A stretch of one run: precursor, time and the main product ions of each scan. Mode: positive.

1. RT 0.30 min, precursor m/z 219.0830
62.982|12;72.081|3;74.060|2;82.945|30;86.993|9;90.977|8;159.051|76;177.061|39;202.056|4;219.083|100.

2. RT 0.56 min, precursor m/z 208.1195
95.901|7;127.156|6;149.060|53;184.969|14;208.119|100.

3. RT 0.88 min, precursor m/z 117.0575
57.935|100;58.066|21;59.074|34;72.937|32;75.936|36;76.933|27;79.974|15;80.945|35;97.008|89;117.057|26.

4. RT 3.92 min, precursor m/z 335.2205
79.054|7;81.070|17;85.065|7;91.054|12;93.070|8;95.086|7;97.065|7;119.085|6;131.086|7;133.101|8;163.112|7;209.181|7;225.017|6;335.220|100.

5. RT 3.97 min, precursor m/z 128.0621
55.055|6;82.065|42;85.007|4;91.064|4;128.062|100.

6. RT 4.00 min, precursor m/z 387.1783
81.070|7;91.054|9;104.005|6;132.985|5;164.035|6;199.091|6;369.167|15;387.176|100.

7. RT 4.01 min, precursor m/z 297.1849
79.054|12;81.070|18;95.086|14;141.070|14;155.086|16;167.086|12;169.101|17;181.101|12;183.117|13;195.117|14;237.164|15;261.164|13;279.175|17;297.186|100.

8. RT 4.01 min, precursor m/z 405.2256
67.055|7;93.070|6;95.049|5;110.023|5;252.239|5;387.217|11;405.226|100.

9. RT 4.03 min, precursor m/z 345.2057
57.070|45;81.070|56;101.060|72;109.065|45;117.070|45;119.086|46;121.064|51;129.055|59;131.085|57;159.116|53;187.112|53;201.128|49;327.158|60;345.205|100.

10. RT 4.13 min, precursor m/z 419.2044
137.046|13;171.960|9;401.232|19;419.200|100.

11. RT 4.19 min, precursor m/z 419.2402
51.991|30;56.058|37;63.918|28;268.260|45;401.230|100.

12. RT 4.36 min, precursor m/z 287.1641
57.034|18;81.070|19;93.070|15;109.065|23;117.070|21;131.085|23;135.081|16;157.101|14;161.096|16;173.096|15;175.075|20;185.132|15;269.154|26;287.164|100.

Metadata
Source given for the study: environmental samples
MS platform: Q Exactive
Preparation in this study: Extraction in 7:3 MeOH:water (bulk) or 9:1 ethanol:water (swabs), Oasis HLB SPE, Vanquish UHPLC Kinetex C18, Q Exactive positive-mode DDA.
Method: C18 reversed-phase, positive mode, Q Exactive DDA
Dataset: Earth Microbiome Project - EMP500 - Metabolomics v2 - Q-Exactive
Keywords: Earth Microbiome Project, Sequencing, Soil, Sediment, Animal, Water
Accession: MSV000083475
